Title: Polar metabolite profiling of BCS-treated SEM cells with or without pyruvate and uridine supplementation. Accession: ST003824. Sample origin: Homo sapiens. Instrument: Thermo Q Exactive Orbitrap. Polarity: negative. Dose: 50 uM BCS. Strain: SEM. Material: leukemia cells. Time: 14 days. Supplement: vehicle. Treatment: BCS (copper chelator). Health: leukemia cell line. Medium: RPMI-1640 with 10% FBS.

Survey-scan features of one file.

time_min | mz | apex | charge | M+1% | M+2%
2.32 | 169.087 | 2.9e5 | - | - | -
2.32 | 398.230 | 2.7e5 | - | - | -
2.32 | 258.171 | 2.6e5 | 1 | 19 | -
2.32 | 176.035 | 2.2e5 | - | - | -
2.32 | 518.050 | 2.0e5 | - | - | -
2.32 | 545.973 | 1.9e5 | 1 | 22 | -
2.32 | 219.023 | 1.9e5 | - | - | -
2.32 | 526.165 | 1.9e5 | - | - | -
2.32 | 421.017 | 1.8e5 | - | - | -
2.32 | 199.097 | 1.6e5 | - | - | -
2.32 | 237.134 | 1.4e5 | - | - | -
2.32 | 302.990 | 1.4e5 | - | - | -
2.32 | 122.025 | 1.2e5 | - | - | -
2.32 | 232.024 | 1.2e5 | - | - | -
2.32 | 110.991 | 1.1e5 | - | - | -
2.32 | 529.997 | 1.1e5 | - | - | -
2.32 | 399.048 | 9.9e4 | - | - | -
2.32 | 215.093 | 9.8e4 | - | - | -
2.32 | 364.991 | 9.4e4 | - | - | -
2.32 | 464.302 | 9.1e4 | - | - | -
2.32 | 149.061 | 9.0e4 | - | - | -
2.32 | 306.967 | 8.9e4 | - | - | -
2.32 | 257.176 | 8.8e4 | - | - | -
2.32 | 154.087 | 8.7e4 | - | - | -
2.32 | 223.134 | 8.3e4 | - | - | -
2.32 | 483.023 | 8.1e4 | - | - | -
2.32 | 482.972 | 8.0e4 | - | - | -
2.32 | 138.986 | 7.8e4 | - | - | -
2.32 | 149.043 | 7.1e4 | - | - | -
2.32 | 152.035 | 6.7e4 | - | - | -
2.32 | 244.155 | 6.5e4 | - | - | -
2.32 | 109.041 | 6.4e4 | - | - | -
2.32 | 99.045 | 6.1e4 | - | - | -
2.32 | 301.166 | 5.8e4 | - | - | -
2.32 | 581.924 | 5.8e4 | - | - | -
2.32 | 153.992 | 5.7e4 | - | - | -
2.32 | 352.047 | 5.6e4 | - | - | -
2.32 | 315.181 | 5.5e4 | - | - | -
2.32 | 190.145 | 5.5e4 | - | - | -
2.34 | 515.981 | 4.6e5 | 1 | 28 | -
2.34 | 461.041 | 4.0e5 | 1 | 22 | -
2.34 | 373.991 | 1.5e5 | - | - | -
2.34 | 362.994 | 5.5e4 | - | - | -
2.35 | 394.965 | 8.2e5 | 1 | 22 | 10
2.35 | 519.068 | 8.1e5 | 1 | 29 | 8
2.35 | 165.067 | 7.8e5 | - | - | -
2.35 | 248.973 | 7.5e5 | - | - | -
2.35 | 237.051 | 7.0e5 | 1 | 8 | -
2.35 | 121.041 | 7.0e5 | - | - | -
2.35 | 260.029 | 6.9e5 | 2 | 32 | -
2.35 | 490.881 | 4.4e5 | 1 | 17 | 22
2.35 | 131.071 | 2.4e5 | - | - | -
2.35 | 185.082 | 2.4e5 | - | - | -
2.35 | 257.981 | 2.2e5 | - | - | -
2.35 | 254.698 | 2.0e5 | 3 | 36 | -
2.35 | 241.144 | 1.8e5 | - | - | -
2.35 | 536.095 | 1.6e5 | 1 | 46 | 10
2.35 | 435.033 | 1.4e5 | - | - | -
2.35 | 549.949 | 1.1e5 | 1 | 34 | -
2.35 | 429.022 | 1.0e5 | - | - | -
2.35 | 135.971 | 1.0e5 | - | - | -
2.35 | 173.082 | 1.0e5 | - | - | -
2.35 | 514.672 | 9.5e4 | 2 | 73 | -
2.35 | 515.679 | 8.0e4 | 2 | 51 | -
2.35 | 348.978 | 7.4e4 | - | - | -
2.35 | 344.035 | 7.1e4 | - | - | -
2.35 | 385.033 | 6.7e4 | - | - | -
2.35 | 346.980 | 5.4e4 | - | - | -
2.35 | 242.140 | 5.4e4 | - | - | -
2.37 | 646.987 | 2.2e5 | 1 | 32 | -
2.37 | 333.013 | 1.7e5 | - | - | -
2.37 | 350.975 | 1.7e5 | - | - | -
2.37 | 577.123 | 1.4e5 | 1 | 28 | 8
2.37 | 242.013 | 1.2e5 | - | - | -
2.37 | 243.160 | 8.5e4 | - | - | -
2.37 | 522.236 | 8.3e4 | 2 | 37 | -
2.37 | 541.050 | 6.5e4 | 1 | 55 | -
2.37 | 200.129 | 8.2e4 | - | - | -
2.40 | 93.034 | 3.1e5 | - | - | -
2.40 | 148.987 | 1.6e5 | - | - | -
2.40 | 146.025 | 1.2e5 | - | - | -
2.42 | 284.956 | 6.2e4 | - | - | -
2.42 | 123.008 | 5.9e4 | - | - | -
2.45 | 172.991 | 1.6e5 | - | - | -
2.45 | 198.954 | 5.6e4 | - | - | -
2.45 | 795.562 | 5.5e4 | - | - | -
2.47 | 178.984 | 3.7e5 | - | - | -
2.47 | 137.024 | 1.4e5 | - | - | -
2.47 | 127.040 | 6.4e4 | - | - | -
2.47 | 151.001 | 6.0e4 | - | - | -
2.47 | 183.012 | 5.9e4 | - | - | -
2.50 | 151.040 | 4.3e5 | 1 | 11 | -
2.50 | 464.991 | 5.5e4 | - | - | -
2.52 | 143.108 | 9.0e5 | - | - | -
2.52 | 121.029 | 7.2e5 | - | - | -
2.52 | 382.984 | 1.1e5 | - | - | -
2.52 | 127.004 | 8.7e4 | - | - | -
2.52 | 93.001 | 8.6e4 | - | - | -
2.52 | 163.985 | 6.9e4 | - | - | -
2.52 | 398.970 | 5.8e4 | - | - | -
